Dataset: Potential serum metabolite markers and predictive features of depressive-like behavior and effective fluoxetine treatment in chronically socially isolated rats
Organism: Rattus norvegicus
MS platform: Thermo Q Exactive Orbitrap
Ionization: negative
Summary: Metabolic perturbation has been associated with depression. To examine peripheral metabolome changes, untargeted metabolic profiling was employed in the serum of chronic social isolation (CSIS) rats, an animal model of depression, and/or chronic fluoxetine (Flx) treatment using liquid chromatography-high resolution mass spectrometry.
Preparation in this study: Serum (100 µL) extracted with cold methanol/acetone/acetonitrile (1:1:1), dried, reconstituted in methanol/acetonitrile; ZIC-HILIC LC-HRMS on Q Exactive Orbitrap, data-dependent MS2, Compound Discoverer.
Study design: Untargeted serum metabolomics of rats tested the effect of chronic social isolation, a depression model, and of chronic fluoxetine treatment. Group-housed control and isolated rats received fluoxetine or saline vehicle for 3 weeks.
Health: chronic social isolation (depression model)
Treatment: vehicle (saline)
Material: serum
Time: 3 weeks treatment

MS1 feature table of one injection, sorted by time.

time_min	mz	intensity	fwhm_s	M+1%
15.00	130.9848	2.0e5	66	-
15.00	86.0002	1.7e5	30	-
15.00	226.9665	6.0e4	73	-
15.00	157.0002	5.2e4	72	15
15.00	126.8823	4.6e4	86	-
15.00	112.9387	3.7e4	16	-
15.00	128.8794	3.0e4	89	-
15.00	211.9140	2.5e4	115	-
15.00	180.9005	2.1e4	79	-
15.00	294.9532	1.9e4	53	-
15.00	338.9794	1.6e4	69	-
15.00	121.0421	1.3e4	59	-
15.00	157.0880	1.1e4	53	-
15.00	157.0516	1.0e4	86	-
15.00	161.9806	9.7e3	76	-
15.00	228.9638	9.1e3	86	-
15.00	383.0056	9.0e3	69	-
15.00	221.1550	7.2e3	56	-
15.00	166.8342	7.0e3	40	-
15.06	270.9922	3.7e4	76	17
15.06	102.9898	3.2e4	72	-
15.06	170.8342	1.7e4	36	-
15.06	257.1255	1.1e4	13	-
15.06	379.9963	1.0e4	16	-
15.06	219.9953	7.2e3	66	-
15.11	195.0893	3.5e4	16	-
15.17	274.1408	7.2e4	13	-
15.17	89.0018	4.8e4	23	-
15.17	135.9462	2.0e4	20	-
15.17	168.8372	1.2e4	66	-
15.22	61.9883	5.8e5	20	-
15.22	217.1198	1.0e5	13	-
15.22	286.1042	1.5e4	13	-
15.22	171.1036	9.8e3	182	-
15.22	101.9820	8.9e3	92	-
15.28	221.0606	5.4e4	13	-
15.28	223.1093	4.0e4	16	-
15.28	315.1675	2.3e4	16	-
15.28	213.9112	1.8e4	82	-
15.28	362.9409	1.2e4	13	-
15.28	270.9798	7.5e3	49	-
15.33	239.0169	2.4e5	13	-
15.33	243.0237	1.3e5	13	-
15.33	247.0310	5.6e4	16	-
15.33	89.0157	5.1e4	16	-
15.33	214.1316	4.2e4	13	-
15.33	260.9985	2.9e4	13	-
15.33	241.0127	2.6e4	13	-
15.33	254.1123	2.4e4	13	-
15.33	120.0137	1.3e4	16	-
15.39	283.1048	5.8e4	16	-
15.39	166.0631	1.9e4	23	-
15.39	171.9874	1.1e4	106	-
15.39	272.0888	9.1e3	49	-
15.39	199.0231	8.0e3	30	-
15.39	192.9333	8.0e3	79	-
15.44	116.9085	1.8e5	20	-
15.44	187.1207	9.8e4	13	-
15.44	170.8718	4.6e4	79	-
15.44	188.9499	4.0e4	109	-
15.44	352.8535	1.8e4	16	-
15.44	197.8905	1.8e4	13	-
15.44	242.1151	1.5e4	13	-
15.44	122.0736	1.3e4	23	-
15.44	95.0257	1.1e4	172	-
15.44	147.9431	9.6e3	59	-
15.44	299.9187	9.4e3	33	-
15.44	256.9367	8.3e3	82	-
15.50	89.0278	2.4e5	30	-
15.50	257.1258	6.5e4	13	-
15.50	197.9638	3.6e4	112	-
15.50	324.9238	9.1e3	112	-
15.50	127.0044	8.0e3	36	-
15.50	154.0157	7.9e3	92	-
15.55	286.1883	7.9e4	13	-
15.55	92.9286	2.6e4	105	-
15.55	77.0157	1.3e4	46	-
15.55	158.9825	1.1e4	20	-
15.55	170.9452	8.5e3	115	-
15.55	121.0723	7.5e3	158	-
15.61	61.9882	5.7e5	20	-
15.61	132.8691	4.2e5	53	-
15.61	146.9671	4.2e5	112	-
15.61	118.9054	2.2e5	59	-
15.61	86.0002	1.9e5	33	-
15.61	71.0139	8.7e4	53	-
15.61	119.9483	7.2e4	102	-
15.61	197.0229	1.1e4	116	-
15.61	337.0126	1.1e4	23	-
15.61	269.0254	9.4e3	36	-
15.61	153.0316	9.1e3	189	-
15.61	178.8428	7.8e3	39	-
15.61	148.9713	7.1e3	76	-
15.66	302.1469	1.0e5	16	-
15.66	244.1302	4.3e4	16	-
15.66	160.8979	3.2e4	138	-
15.66	144.9605	2.8e4	102	-
15.66	110.0010	1.2e4	125	-
15.66	191.9292	1.2e4	46	-
15.66	284.1615	9.5e3	26	-
15.66	156.0062	7.3e3	43	-
15.72	138.0320	2.4e4	86	-
15.72	118.9282	8.4e3	46	-
15.77	172.1101	9.0e4	13	-
15.77	145.0994	5.9e4	13	-
15.77	180.9184	1.8e4	86	-
15.77	63.9925	9.1e3	43	-
15.83	160.8430	5.5e5	13	2
15.83	164.8370	1.7e5	13	-
15.83	187.8617	1.2e5	13	-
15.83	201.1252	1.0e5	13	-
15.83	178.9212	6.7e4	82	-
15.83	189.8589	6.4e4	13	-
15.83	158.8478	4.1e4	13	-
15.83	159.8797	3.5e4	13	-
15.83	214.8977	2.4e4	79	-
15.83	161.8768	2.3e4	13	-
15.83	166.8341	2.1e4	16	-
15.83	216.9098	1.9e4	13	-
15.83	216.8944	1.9e4	43	-
15.83	183.8490	1.8e4	26	-
15.83	141.8691	1.7e4	16	-
15.83	186.9303	1.5e4	16	-
15.83	254.9169	1.2e4	13	-
15.83	191.8559	1.2e4	49	-
15.83	143.8663	1.1e4	39	-
15.83	240.9112	9.6e3	20	-
15.83	185.8461	8.5e3	82	-
15.83	130.9587	7.7e3	129	-
15.83	218.9826	7.7e3	69	-
15.88	126.9372	4.7e5	23	3
15.88	203.1045	6.1e4	13	-
15.88	98.9568	5.7e4	20	-
15.88	164.9484	3.7e4	16	-
15.88	185.0131	2.4e4	33	-
15.88	297.1203	1.8e4	16	-
15.88	229.9526	1.8e4	56	-
15.88	232.9320	1.7e4	69	-
15.88	208.9742	1.3e4	20	-
15.88	196.8856	1.3e4	13	-
15.88	229.9374	1.0e4	20	-
15.88	208.9351	9.2e3	33	-
15.88	235.9539	8.3e3	30	-
15.88	141.0570	8.3e3	138	-
15.88	144.9929	8.3e3	49	-
15.88	152.8962	8.2e3	13	-
15.88	178.8441	7.8e3	13	-
15.93	187.1208	3.0e5	20	9
15.93	116.9085	1.9e5	53	-
15.93	274.1408	1.4e5	13	-
15.93	255.1077	1.7e4	16	-
15.93	123.0294	9.7e3	109	-
15.99	86.0002	1.7e5	89	-
15.99	71.0139	8.1e4	20	-
15.99	262.9895	1.6e4	13	-
15.99	128.0543	1.0e4	172	-
16.04	89.0160	4.3e4	33	-
16.04	136.0516	2.5e4	20	-
16.04	146.0259	1.1e4	86	-
16.10	75.0089	4.2e5	13	-
16.10	128.9342	3.1e5	23	3
16.10	274.0116	6.0e4	20	-
16.10	178.0518	4.6e4	211	-
16.10	109.0421	4.2e4	39	-
16.10	222.0377	3.4e4	13	-
16.10	192.0367	2.5e4	16	-
16.10	77.0156	1.7e4	26	-
16.10	389.0722	1.7e4	16	-
16.10	268.0428	1.6e4	13	-
16.10	180.0604	1.3e4	59	-
16.10	118.0061	1.2e4	43	-
16.10	164.8919	1.2e4	53	-
16.10	165.0203	1.2e4	43	-
16.10	158.0470	8.5e3	72	-
16.15	162.0710	5.4e5	13	-
16.15	318.1427	4.9e5	13	-
16.15	222.0500	4.9e5	13	7
16.15	61.9882	4.7e5	26	-
16.15	135.0312	3.1e5	49	-
16.15	137.0368	2.8e5	10	-
16.15	340.1247	2.1e5	13	-
16.15	162.0772	2.1e5	13	-
16.15	118.0816	2.0e5	13	-
16.15	147.0311	1.9e5	16	9
16.15	118.0424	1.9e5	13	-
16.15	217.0581	1.8e5	20	-
16.15	253.9872	1.8e5	13	-
16.15	136.0528	1.7e5	10	-
16.15	133.0154	1.4e5	13	-
16.15	93.0466	1.3e5	13	-
16.15	145.0515	8.9e4	20	-
16.15	231.0611	8.7e4	13	-
16.15	268.0549	7.6e4	16	-
16.15	190.0396	7.5e4	16	-
16.15	108.0579	6.8e4	13	-
16.15	282.0051	6.6e4	16	-
16.15	100.0576	5.7e4	10	-
16.15	508.1648	5.2e4	13	-
16.15	399.1009	5.2e4	16	-
16.15	165.0786	4.8e4	10	-
16.15	294.9897	4.8e4	16	-
16.15	363.0511	4.7e4	13	-
16.15	379.0501	4.5e4	16	-
16.15	284.0025	4.1e4	16	-
16.15	209.9978	3.6e4	16	-
16.15	81.0462	3.3e4	13	-
16.15	315.9660	3.0e4	16	-
16.15	226.0698	3.0e4	13	-
16.15	216.1357	2.9e4	20	-
16.15	244.0940	2.9e4	16	-
16.15	262.9980	2.8e4	16	-
16.15	214.0184	2.6e4	20	-
16.15	252.0298	2.6e4	16	-
16.15	115.0050	2.0e4	43	-
16.15	199.0507	2.0e4	13	-
16.15	175.0257	1.8e4	20	-
16.15	119.0264	1.7e4	30	-
16.15	74.0249	1.6e4	76	-
16.15	88.9888	1.5e4	23	-
16.15	178.9782	1.4e4	30	-
16.15	284.0201	1.2e4	13	-
16.15	165.0567	1.1e4	49	-
16.15	191.0207	1.0e4	20	-
16.15	265.1474	8.8e3	23	-
16.15	182.9894	8.7e3	85	-
16.15	72.0091	8.7e3	26	-
16.21	212.0214	6.0e4	23	-
16.21	89.0339	3.5e4	30	-
16.21	155.0474	2.8e4	20	-
16.21	176.0449	1.9e4	20	-
16.21	408.1119	1.7e4	16	-
16.21	118.0605	1.0e4	102	-
16.26	126.9372	4.6e5	33	-
16.26	129.0570	2.9e5	102	-
16.26	239.0401	1.0e5	26	-
16.26	290.0370	3.0e4	23	-
16.26	248.0511	2.1e4	23	-
16.26	221.0317	1.6e4	30	-
16.26	287.1358	9.7e3	30	-
16.26	122.8997	9.0e3	132	-
16.32	146.9672	1.0e5	20	-
16.32	260.1250	2.1e4	13	-
16.32	243.9582	1.7e4	23	-
16.32	194.1040	1.2e4	76	-
16.37	266.0757	6.4e4	20	-
16.37	275.0871	1.5e4	23	-
16.43	201.0388	2.9e5	30	7
16.43	89.0029	6.9e4	33	-
16.43	328.1739	2.2e4	16	-
16.43	502.2853	2.2e4	13	-
16.43	151.0412	2.1e4	59	-
16.43	204.0486	1.1e4	26	-
16.48	521.3271	5.6e5	10	-
16.48	263.1360	2.6e5	16	-
16.48	369.1978	2.2e5	16	8
16.48	357.2243	1.7e5	10	-
16.48	182.1100	1.7e5	13	-
16.48	577.3413	1.5e5	10	-
16.48	132.0809	1.5e5	10	-
16.48	319.0346	1.5e5	16	-
16.48	437.2479	1.1e5	10	-
16.48	273.0292	1.0e5	16	-
16.48	209.0815	9.0e4	16	-
16.48	71.0139	8.7e4	514	-
16.48	229.1184	7.4e4	13	-
16.48	165.0899	5.9e4	10	-
16.48	285.1179	5.5e4	20	-
16.48	383.1926	5.4e4	16	-
16.48	182.1160	5.3e4	10	-
16.48	126.0322	4.1e4	350	-
16.48	303.0623	3.9e4	10	-
16.48	112.0893	3.7e4	13	-
16.48	144.0466	3.1e4	564	-
16.48	211.0787	3.0e4	13	-
16.48	415.2037	2.4e4	13	-
16.48	194.0828	2.3e4	26	-
16.48	196.0548	2.1e4	16	-
16.48	148.9198	1.9e4	26	-
16.48	185.1189	1.7e4	89	-
16.48	287.0972	1.6e4	13	-
16.48	162.0205	1.5e4	23	-
16.48	129.0401	1.4e4	63	-
16.54	114.0573	9.3e4	16	-
16.54	173.0456	6.0e4	16	-
16.54	131.0773	5.2e4	10	-
16.54	447.1405	5.1e4	13	-
16.54	584.3232	5.0e4	16	-
16.54	557.3041	4.9e4	16	-
16.54	173.0910	4.4e4	13	-
16.54	128.0462	3.8e4	56	-
16.54	236.1002	3.3e4	16	-
16.54	251.1002	3.0e4	16	-
16.54	287.0848	2.2e4	13	-
16.54	89.0112	1.8e4	20	-
16.54	89.0424	1.6e4	30	-
16.54	171.1034	1.5e4	30	-
16.54	410.2115	1.4e4	13	-
16.54	257.0658	1.4e4	16	-
16.54	158.0161	1.3e4	152	-
16.54	146.0259	1.0e4	23	-
16.54	387.0227	9.8e3	16	-
16.59	202.1204	1.9e5	13	-
16.59	168.0866	3.0e4	13	-
16.59	129.0206	2.5e4	23	-
16.59	100.0050	2.1e4	779	-
16.59	173.0833	2.0e4	16	-
16.59	77.0155	1.4e4	36	-
16.59	152.0363	1.2e4	49	-
16.59	89.0392	1.1e4	23	-
16.59	161.0232	9.6e3	30	-
16.59	128.0730	9.3e3	23	-
16.59	127.0038	8.1e3	56	-
16.65	189.1252	4.9e5	13	-
16.65	146.9398	4.6e5	83	-
16.65	236.0655	1.4e5	13	-
16.65	336.8586	8.7e4	17	-
16.65	253.0555	8.6e4	13	-
16.65	188.9339	7.3e4	538	-
16.65	280.0912	7.0e4	13	-
16.65	89.0476	6.7e4	59	-
16.65	169.0763	5.1e4	13	-
16.65	189.9323	4.1e4	598	-
16.65	187.9426	3.6e4	103	-
16.65	258.0818	2.2e4	23	-
16.65	145.9428	1.6e4	106	-
16.70	132.8690	1.5e5	10	-
16.70	335.1573	2.1e4	33	-
16.76	174.0028	2.1e5	17	-
16.76	224.9998	3.2e4	33	-
16.76	197.9638	3.1e4	16	-
16.76	238.9499	1.3e4	30	-
16.76	568.3616	9.1e3	99	-
16.76	123.0101	9.1e3	229	-
16.81	91.0294	2.3e5	30	-
16.81	231.9319	1.7e5	129	-
16.81	219.1355	1.5e5	16	-
16.81	117.0571	1.2e5	700	-
16.81	89.0342	3.8e4	30	-
16.81	239.0401	1.4e4	26	-
16.81	229.9374	1.1e4	93	-
16.81	171.0672	1.0e4	73	-
16.81	166.0447	8.0e3	66	-
16.87	128.9343	3.5e5	36	4
16.87	135.0312	3.4e5	20	-
16.87	129.0570	3.3e5	23	-
16.87	89.0223	2.8e5	49	-
16.87	274.1772	2.3e5	10	-
16.87	332.0317	1.2e5	20	16
16.87	293.1758	1.0e5	26	16
16.87	291.2037	8.9e4	10	-
16.87	149.0465	7.9e4	43	-
16.87	102.9579	7.8e4	186	-
16.87	137.0256	7.7e4	838	-
16.87	140.9873	5.5e4	370	-
16.87	277.1403	4.9e4	20	-
16.87	232.1306	4.4e4	10	-
16.87	459.1161	4.1e4	16	-
16.87	275.0560	3.8e4	13	-
16.87	286.0261	3.3e4	13	-
16.87	154.9485	3.3e4	23	-
16.87	158.0833	3.3e4	231	-
16.87	289.0333	3.1e4	13	-
16.87	381.0997	3.0e4	13	-
16.87	257.1119	2.5e4	23	-
16.87	203.0576	2.5e4	13	-
16.87	282.9967	2.4e4	13	-
16.87	144.0313	2.3e4	20	-
16.87	148.9922	2.1e4	102	-
16.87	359.0159	2.0e4	23	-
16.87	234.9945	1.6e4	13	-
16.87	201.0340	1.5e4	13	-
16.87	230.9971	1.4e4	20	-
16.87	222.0500	1.2e4	26	-
16.87	191.0206	1.1e4	33	-
16.87	295.0238	1.1e4	13	-
16.87	158.0469	1.0e4	59	-
16.87	119.0264	1.0e4	73	-
16.87	140.0112	8.2e3	46	-
16.87	163.0411	8.0e3	262	-
16.87	182.9894	7.5e3	76	-
16.87	144.0410	7.3e3	56	-
16.87	245.0527	7.1e3	20	-
16.92	126.9372	5.5e5	40	-
16.92	291.0285	4.4e5	16	8
16.92	61.9883	3.6e5	16	-
16.92	213.0863	3.4e5	13	8
16.92	153.1136	2.4e5	13	-
16.92	101.0254	2.3e5	79	5
16.92	391.1286	2.2e5	13	14
16.92	129.9770	1.3e5	23	-
16.92	147.0311	1.1e5	20	-
16.92	432.1316	7.9e4	13	-
16.92	280.9996	7.8e4	16	-
16.92	313.1857	7.3e4	13	-
16.92	146.0965	5.8e4	13	-
16.92	241.0865	5.3e4	13	-
16.92	281.0730	5.2e4	13	-
16.92	191.1045	4.7e4	13	-
16.92	230.0761	4.4e4	20	-
16.92	176.0572	4.0e4	56	-
